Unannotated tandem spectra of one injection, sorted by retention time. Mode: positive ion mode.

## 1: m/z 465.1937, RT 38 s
91.063 ; intensité 16 / 103.038 ; intensité 18 / 105.042 ; intensité 17 / 178.118 ; intensité 21 / 305.161 ; intensité 13 / 349.182 ; intensité 72 / 363.149 ; intensité 13 / 407.187 ; intensité 158 / 408.190 ; intensité 36 / 465.194 ; intensité 999

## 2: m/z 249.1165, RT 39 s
115.071 ; intensité 80 / 117.099 ; intensité 90 / 118.997 ; intensité 92 / 133.018 ; intensité 102 / 161.063 ; intensité 106 / 162.130 ; intensité 92 / 207.054 ; intensité 143 / 227.103 ; intensité 109 / 239.043 ; intensité 97 / 249.115 ; intensité 999

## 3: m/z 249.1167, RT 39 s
83.062 ; intensité 63 / 89.059 ; intensité 67 / 126.046 ; intensité 79 / 163.024 ; intensité 108 / 181.037 ; intensité 152 / 188.971 ; intensité 84 / 189.044 ; intensité 65 / 196.085 ; intensité 60 / 207.050 ; intensité 88 / 249.117 ; intensité 999

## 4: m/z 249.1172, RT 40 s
77.034 ; intensité 88 / 161.066 ; intensité 323 / 181.035 ; intensité 168 / 189.040 ; intensité 90 / 203.048 ; intensité 113 / 207.053 ; intensité 273 / 208.100 ; intensité 95 / 224.078 ; intensité 93 / 227.105 ; intensité 243 / 249.116 ; intensité 999

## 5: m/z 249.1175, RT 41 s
125.036 ; intensité 85 / 161.061 ; intensité 71 / 185.983 ; intensité 65 / 203.007 ; intensité 88 / 203.058 ; intensité 65 / 207.050 ; intensité 115 / 224.929 ; intensité 100 / 225.065 ; intensité 94 / 233.185 ; intensité 73 / 249.116 ; intensité 999

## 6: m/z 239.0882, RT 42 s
89.059 ; intensité 110 / 111.969 ; intensité 76 / 131.087 ; intensité 65 / 142.953 ; intensité 63 / 169.933 ; intensité 76 / 187.115 ; intensité 58 / 191.929 ; intensité 65 / 203.925 ; intensité 211 / 221.890 ; intensité 73 / 239.089 ; intensité 999

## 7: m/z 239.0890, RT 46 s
155.972 ; intensité 121 / 171.925 ; intensité 110 / 186.939 ; intensité 102 / 188.928 ; intensité 113 / 195.120 ; intensité 73 / 213.919 ; intensité 77 / 214.928 ; intensité 80 / 216.028 ; intensité 91 / 232.933 ; intensité 113 / 239.088 ; intensité 999

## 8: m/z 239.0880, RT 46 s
81.069 ; intensité 44 / 89.060 ; intensité 57 / 105.043 ; intensité 51 / 109.089 ; intensité 69 / 121.097 ; intensité 49 / 171.921 ; intensité 40 / 174.990 ; intensité 58 / 214.930 ; intensité 104 / 232.911 ; intensité 45 / 239.088 ; intensité 999

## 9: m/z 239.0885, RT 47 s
89.061 ; intensité 82 / 124.079 ; intensité 49 / 149.054 ; intensité 72 / 153.992 ; intensité 40 / 169.937 ; intensité 55 / 177.108 ; intensité 59 / 194.941 ; intensité 50 / 215.998 ; intensité 43 / 236.929 ; intensité 52 / 239.087 ; intensité 999

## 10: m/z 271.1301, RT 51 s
121.034 ; intensité 103 / 161.061 ; intensité 68 / 190.963 ; intensité 70 / 200.060 ; intensité 68 / 207.056 ; intensité 132 / 227.100 ; intensité 77 / 232.055 ; intensité 71 / 233.064 ; intensité 70 / 251.078 ; intensité 211 / 271.129 ; intensité 999

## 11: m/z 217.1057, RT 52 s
111.047 ; intensité 92 / 127.073 ; intensité 105 / 133.925 ; intensité 54 / 135.112 ; intensité 116 / 155.072 ; intensité 251 / 217.103 ; intensité 999

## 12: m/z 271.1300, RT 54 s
129.068 ; intensité 67 / 154.087 ; intensité 72 / 163.027 ; intensité 112 / 172.004 ; intensité 65 / 183.078 ; intensité 77 / 221.064 ; intensité 85 / 227.100 ; intensité 70 / 249.119 ; intensité 102 / 251.084 ; intensité 181 / 271.130 ; intensité 999

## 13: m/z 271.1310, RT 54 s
133.091 ; intensité 76 / 139.048 ; intensité 72 / 161.064 ; intensité 127 / 163.026 ; intensité 81 / 207.052 ; intensité 85 / 229.956 ; intensité 76 / 233.067 ; intensité 85 / 249.121 ; intensité 129 / 251.088 ; intensité 109 / 271.128 ; intensité 999

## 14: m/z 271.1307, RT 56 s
84.957 ; intensité 102 / 145.020 ; intensité 96 / 149.037 ; intensité 116 / 173.131 ; intensité 102 / 188.029 ; intensité 93 / 227.105 ; intensité 105 / 251.054 ; intensité 99 / 251.083 ; intensité 139 / 252.063 ; intensité 142 / 271.129 ; intensité 999

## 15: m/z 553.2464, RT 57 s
133.966 ; intensité 19 / 147.068 ; intensité 16 / 221.150 ; intensité 18 / 437.231 ; intensité 30 / 495.240 ; intensité 270 / 496.241 ; intensité 20 / 497.251 ; intensité 24 / 528.005 ; intensité 24 / 541.512 ; intensité 21 / 553.247 ; intensité 999

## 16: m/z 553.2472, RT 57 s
95.012 ; intensité 16 / 115.957 ; intensité 25 / 133.968 ; intensité 23 / 245.932 ; intensité 16 / 426.130 ; intensité 17 / 437.239 ; intensité 50 / 495.242 ; intensité 170 / 495.909 ; intensité 25 / 496.244 ; intensité 42 / 553.247 ; intensité 999

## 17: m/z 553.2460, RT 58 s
180.017 ; intensité 21 / 185.948 ; intensité 27 / 281.992 ; intensité 20 / 428.192 ; intensité 21 / 437.234 ; intensité 45 / 451.228 ; intensité 24 / 495.191 ; intensité 24 / 495.241 ; intensité 284 / 496.239 ; intensité 62 / 553.246 ; intensité 999

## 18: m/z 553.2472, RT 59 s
133.075 ; intensité 18 / 177.118 ; intensité 16 / 247.930 ; intensité 15 / 265.943 ; intensité 15 / 302.955 ; intensité 14 / 346.965 ; intensité 16 / 437.235 ; intensité 52 / 495.241 ; intensité 175 / 496.256 ; intensité 19 / 553.245 ; intensité 999

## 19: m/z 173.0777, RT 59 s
84.956 ; intensité 239 / 99.000 ; intensité 88 / 131.924 ; intensité 39 / 132.000 ; intensité 116 / 140.951 ; intensité 137 / 148.979 ; intensité 106 / 150.014 ; intensité 260 / 151.935 ; intensité 70 / 162.048 ; intensité 102 / 173.076 ; intensité 999

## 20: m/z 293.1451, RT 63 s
161.061 ; intensité 404 / 163.028 ; intensité 850 / 181.126 ; intensité 393 / 189.041 ; intensité 733 / 193.133 ; intensité 414 / 207.056 ; intensité 999 / 222.914 ; intensité 382 / 249.118 ; intensité 361 / 251.075 ; intensité 531 / 291.196 ; intensité 606

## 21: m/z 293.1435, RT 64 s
124.089 ; intensité 59 / 133.087 ; intensité 91 / 139.054 ; intensité 58 / 163.030 ; intensité 85 / 181.042 ; intensité 55 / 207.052 ; intensité 95 / 233.062 ; intensité 83 / 251.078 ; intensité 127 / 291.119 ; intensité 59 / 293.143 ; intensité 999

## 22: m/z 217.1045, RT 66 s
133.927 ; intensité 71 / 147.994 ; intensité 94 / 151.949 ; intensité 103 / 152.062 ; intensité 73 / 155.065 ; intensité 73 / 158.962 ; intensité 62 / 172.103 ; intensité 118 / 173.085 ; intensité 109 / 209.052 ; intensité 98 / 217.103 ; intensité 999

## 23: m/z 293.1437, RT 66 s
87.044 ; intensité 133 / 90.951 ; intensité 216 / 119.053 ; intensité 145 / 163.030 ; intensité 249 / 171.145 ; intensité 236 / 186.936 ; intensité 149 / 225.066 ; intensité 133 / 258.045 ; intensité 158 / 278.099 ; intensité 120 / 293.144 ; intensité 999

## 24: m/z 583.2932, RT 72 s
287.267 ; intensité 19 / 441.260 ; intensité 23 / 443.930 ; intensité 26 / 463.748 ; intensité 20 / 470.758 ; intensité 21 / 471.303 ; intensité 21 / 525.288 ; intensité 199 / 526.296 ; intensité 25 / 580.378 ; intensité 25 / 583.293 ; intensité 999

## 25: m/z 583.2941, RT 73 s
155.067 ; intensité 24 / 320.112 ; intensité 24 / 340.861 ; intensité 26 / 365.694 ; intensité 32 / 496.080 ; intensité 28 / 524.800 ; intensité 23 / 525.287 ; intensité 303 / 526.294 ; intensité 59 / 580.348 ; intensité 22 / 583.295 ; intensité 999

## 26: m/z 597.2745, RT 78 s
205.128 ; intensité 51 / 296.877 ; intensité 36 / 395.410 ; intensité 39 / 407.671 ; intensité 40 / 481.267 ; intensité 84 / 482.259 ; intensité 48 / 535.862 ; intensité 35 / 539.267 ; intensité 258 / 540.267 ; intensité 53 / 597.272 ; intensité 999

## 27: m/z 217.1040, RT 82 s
97.063 ; intensité 78 / 113.059 ; intensité 57 / 133.922 ; intensité 78 / 154.119 ; intensité 106 / 155.071 ; intensité 69 / 159.973 ; intensité 67 / 165.005 ; intensité 71 / 171.916 ; intensité 67 / 174.949 ; intensité 57 / 217.105 ; intensité 999

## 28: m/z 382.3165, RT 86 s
80.058 ; intensité 62 / 149.135 ; intensité 75 / 156.137 ; intensité 466 / 157.142 ; intensité 147 / 183.065 ; intensité 59 / 183.148 ; intensité 999 / 200.187 ; intensité 63 / 332.224 ; intensité 85 / 334.868 ; intensité 71 / 346.868 ; intensité 56

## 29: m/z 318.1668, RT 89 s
89.061 ; intensité 130 / 111.073 ; intensité 78 / 116.985 ; intensité 74 / 133.089 ; intensité 173 / 155.098 ; intensité 76 / 204.950 ; intensité 85 / 285.154 ; intensité 113 / 316.154 ; intensité 116 / 316.178 ; intensité 104 / 318.163 ; intensité 999

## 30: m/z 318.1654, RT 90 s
77.884 ; intensité 48 / 87.047 ; intensité 45 / 123.074 ; intensité 50 / 133.094 ; intensité 53 / 161.050 ; intensité 49 / 177.112 ; intensité 51 / 257.907 ; intensité 44 / 290.869 ; intensité 48 / 316.164 ; intensité 140 / 318.165 ; intensité 999

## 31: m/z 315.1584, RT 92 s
86.096 ; intensité 99 / 89.061 ; intensité 123 / 163.027 ; intensité 115 / 166.093 ; intensité 107 / 188.111 ; intensité 117 / 195.050 ; intensité 109 / 207.056 ; intensité 101 / 295.113 ; intensité 104 / 311.904 ; intensité 141 / 315.158 ; intensité 999

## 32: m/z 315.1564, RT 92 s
89.059 ; intensité 103 / 161.068 ; intensité 58 / 163.023 ; intensité 61 / 181.038 ; intensité 61 / 182.070 ; intensité 88 / 251.075 ; intensité 127 / 261.882 ; intensité 58 / 264.907 ; intensité 64 / 291.903 ; intensité 71 / 315.158 ; intensité 999

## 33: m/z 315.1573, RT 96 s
89.061 ; intensité 438 / 139.052 ; intensité 255 / 161.063 ; intensité 292 / 163.024 ; intensité 272 / 196.087 ; intensité 235 / 207.057 ; intensité 313 / 251.073 ; intensité 309 / 277.093 ; intensité 292 / 285.160 ; intensité 160 / 315.156 ; intensité 999

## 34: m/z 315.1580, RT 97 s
89.061 ; intensité 128 / 133.087 ; intensité 129 / 139.053 ; intensité 157 / 188.105 ; intensité 70 / 207.049 ; intensité 87 / 233.070 ; intensité 87 / 251.074 ; intensité 78 / 261.719 ; intensité 75 / 277.096 ; intensité 108 / 315.157 ; intensité 999

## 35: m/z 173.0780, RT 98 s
102.971 ; intensité 208 / 122.016 ; intensité 120 / 131.933 ; intensité 144 / 144.999 ; intensité 160 / 148.978 ; intensité 176 / 149.016 ; intensité 152 / 149.940 ; intensité 128 / 150.016 ; intensité 260 / 167.973 ; intensité 116 / 173.080 ; intensité 999

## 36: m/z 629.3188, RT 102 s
254.008 ; intensité 31 / 306.290 ; intensité 31 / 377.816 ; intensité 29 / 386.769 ; intensité 36 / 472.498 ; intensité 40 / 556.654 ; intensité 38 / 569.319 ; intensité 109 / 583.121 ; intensité 32 / 627.315 ; intensité 999 / 629.320 ; intensité 481

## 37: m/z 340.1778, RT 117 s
89.062 ; intensité 184 / 129.996 ; intensité 104 / 130.077 ; intensité 125 / 154.000 ; intensité 104 / 178.068 ; intensité 117 / 280.887 ; intensité 96 / 292.346 ; intensité 132 / 306.868 ; intensité 117 / 323.260 ; intensité 104 / 340.180 ; intensité 999

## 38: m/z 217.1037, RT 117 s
90.904 ; intensité 88 / 114.089 ; intensité 88 / 128.065 ; intensité 90 / 189.045 ; intensité 77 / 192.999 ; intensité 75 / 193.954 ; intensité 103 / 194.944 ; intensité 139 / 198.179 ; intensité 85 / 212.953 ; intensité 75 / 217.105 ; intensité 999

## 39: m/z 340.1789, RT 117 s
87.042 ; intensité 68 / 89.062 ; intensité 95 / 90.062 ; intensité 84 / 150.992 ; intensité 77 / 185.030 ; intensité 82 / 242.106 ; intensité 86 / 258.877 ; intensité 82 / 311.886 ; intensité 110 / 313.212 ; intensité 64 / 340.179 ; intensité 999

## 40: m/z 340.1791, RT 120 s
89.060 ; intensité 114 / 107.077 ; intensité 61 / 133.083 ; intensité 80 / 163.071 ; intensité 54 / 192.086 ; intensité 68 / 276.898 ; intensité 53 / 278.887 ; intensité 70 / 283.156 ; intensité 50 / 312.982 ; intensité 61 / 340.177 ; intensité 999

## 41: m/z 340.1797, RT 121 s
84.960 ; intensité 52 / 89.059 ; intensité 53 / 133.083 ; intensité 109 / 156.137 ; intensité 53 / 184.955 ; intensité 55 / 217.038 ; intensité 56 / 231.123 ; intensité 78 / 235.084 ; intensité 50 / 338.099 ; intensité 81 / 340.178 ; intensité 999

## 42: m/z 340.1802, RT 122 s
89.061 ; intensité 87 / 92.987 ; intensité 42 / 133.091 ; intensité 75 / 144.072 ; intensité 47 / 146.093 ; intensité 50 / 152.067 ; intensité 48 / 171.865 ; intensité 47 / 230.080 ; intensité 50 / 252.047 ; intensité 40 / 340.178 ; intensité 999

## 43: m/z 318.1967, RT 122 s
80.053 ; intensité 223 / 84.076 ; intensité 116 / 89.060 ; intensité 462 / 91.076 ; intensité 113 / 102.066 ; intensité 424 / 115.079 ; intensité 166 / 124.079 ; intensité 396 / 133.085 ; intensité 999 / 146.092 ; intensité 119 / 311.906 ; intensité 166

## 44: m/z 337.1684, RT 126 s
89.060 ; intensité 569 / 133.085 ; intensité 298 / 177.112 ; intensité 98 / 189.042 ; intensité 102 / 207.053 ; intensité 142 / 221.146 ; intensité 92 / 251.074 ; intensité 230 / 252.080 ; intensité 148 / 277.096 ; intensité 264 / 337.170 ; intensité 999

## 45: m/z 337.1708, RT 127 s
89.059 ; intensité 395 / 133.085 ; intensité 149 / 166.091 ; intensité 123 / 177.112 ; intensité 141 / 178.118 ; intensité 114 / 181.039 ; intensité 129 / 188.100 ; intensité 128 / 189.042 ; intensité 152 / 207.053 ; intensité 257 / 337.170 ; intensité 999

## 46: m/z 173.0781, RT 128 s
83.084 ; intensité 180 / 84.960 ; intensité 217 / 145.994 ; intensité 156 / 147.071 ; intensité 156 / 148.978 ; intensité 333 / 149.938 ; intensité 570 / 154.068 ; intensité 209 / 162.006 ; intensité 185 / 167.999 ; intensité 173 / 173.079 ; intensité 999

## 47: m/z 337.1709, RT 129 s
89.061 ; intensité 206 / 133.087 ; intensité 73 / 144.077 ; intensité 62 / 145.014 ; intensité 75 / 163.026 ; intensité 61 / 166.088 ; intensité 70 / 177.111 ; intensité 61 / 207.055 ; intensité 81 / 251.079 ; intensité 187 / 337.168 ; intensité 999

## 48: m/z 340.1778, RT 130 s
89.060 ; intensité 129 / 133.087 ; intensité 41 / 141.958 ; intensité 14 / 142.088 ; intensité 17 / 166.092 ; intensité 20 / 303.146 ; intensité 13 / 327.739 ; intensité 14 / 337.671 ; intensité 21 / 338.173 ; intensité 29 / 340.178 ; intensité 999

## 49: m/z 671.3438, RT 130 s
103.039 ; intensité 23 / 345.084 ; intensité 22 / 438.914 ; intensité 20 / 507.770 ; intensité 19 / 575.112 ; intensité 17 / 613.339 ; intensité 103 / 613.430 ; intensité 19 / 667.388 ; intensité 19 / 668.391 ; intensité 29 / 671.346 ; intensité 999

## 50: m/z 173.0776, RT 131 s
109.103 ; intensité 119 / 132.001 ; intensité 139 / 137.092 ; intensité 90 / 137.134 ; intensité 115 / 143.996 ; intensité 143 / 149.939 ; intensité 221 / 150.015 ; intensité 495 / 153.959 ; intensité 98 / 168.955 ; intensité 102 / 173.076 ; intensité 999

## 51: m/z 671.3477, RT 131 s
153.026 ; intensité 28 / 191.091 ; intensité 28 / 196.040 ; intensité 30 / 323.182 ; intensité 29 / 446.051 ; intensité 32 / 494.812 ; intensité 38 / 498.727 ; intensité 28 / 613.340 ; intensité 50 / 668.406 ; intensité 34 / 671.347 ; intensité 999

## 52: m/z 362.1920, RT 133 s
87.045 ; intensité 59 / 89.061 ; intensité 44 / 133.088 ; intensité 89 / 177.111 ; intensité 77 / 180.183 ; intensité 29 / 227.054 ; intensité 36 / 277.095 ; intensité 46 / 359.681 ; intensité 58 / 360.194 ; intensité 50 / 362.191 ; intensité 999

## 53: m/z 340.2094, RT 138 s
80.055 ; intensité 105 / 87.044 ; intensité 48 / 89.059 ; intensité 999 / 90.062 ; intensité 79 / 102.067 ; intensité 313 / 124.079 ; intensité 158 / 131.069 ; intensité 70 / 133.086 ; intensité 709 / 155.098 ; intensité 132 / 177.111 ; intensité 214

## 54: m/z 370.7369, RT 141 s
87.043 ; intensité 122 / 89.060 ; intensité 999 / 102.067 ; intensité 149 / 124.082 ; intensité 133 / 133.085 ; intensité 642 / 146.094 ; intensité 143 / 166.090 ; intensité 269 / 177.111 ; intensité 588 / 221.139 ; intensité 153 / 283.178 ; intensité 123

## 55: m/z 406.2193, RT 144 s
80.054 ; intensité 88 / 87.045 ; intensité 64 / 89.059 ; intensité 393 / 102.068 ; intensité 97 / 111.074 ; intensité 45 / 124.081 ; intensité 55 / 133.085 ; intensité 229 / 146.094 ; intensité 54 / 177.114 ; intensité 83 / 406.218 ; intensité 999

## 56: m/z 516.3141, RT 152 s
80.054 ; intensité 199 / 87.043 ; intensité 129 / 89.060 ; intensité 999 / 102.068 ; intensité 150 / 124.082 ; intensité 141 / 133.085 ; intensité 955 / 146.093 ; intensité 108 / 155.098 ; intensité 199 / 177.111 ; intensité 313 / 513.276 ; intensité 93

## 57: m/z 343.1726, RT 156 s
80.057 ; intensité 79 / 105.070 ; intensité 39 / 135.123 ; intensité 43 / 163.118 ; intensité 51 / 176.075 ; intensité 46 / 205.800 ; intensité 39 / 260.954 ; intensité 43 / 281.130 ; intensité 52 / 341.154 ; intensité 195 / 343.173 ; intensité 999

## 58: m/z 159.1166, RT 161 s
97.965 ; intensité 97 / 114.973 ; intensité 147 / 117.068 ; intensité 470 / 135.939 ; intensité 344 / 135.967 ; intensité 155 / 146.963 ; intensité 180 / 153.956 ; intensité 281 / 159.119 ; intensité 999

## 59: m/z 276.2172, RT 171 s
87.044 ; intensité 999 / 104.072 ; intensité 75 / 123.118 ; intensité 80 / 135.080 ; intensité 88 / 155.139 ; intensité 82 / 157.104 ; intensité 93 / 160.093 ; intensité 85 / 190.189 ; intensité 98 / 209.022 ; intensité 118 / 276.217 ; intensité 904

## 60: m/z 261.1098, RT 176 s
88.074 ; intensité 66 / 121.058 ; intensité 29 / 132.104 ; intensité 30 / 172.152 ; intensité 20 / 199.138 ; intensité 28 / 214.212 ; intensité 69 / 229.912 ; intensité 27 / 233.223 ; intensité 17 / 259.112 ; intensité 39 / 261.110 ; intensité 999

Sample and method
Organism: Homo sapiens
Mass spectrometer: maXis
Method: maXis QTOF LC-MS
Dataset: American Gut Project - Subset of High vs Low Plant Eaters - MZmine Processing for FBMN
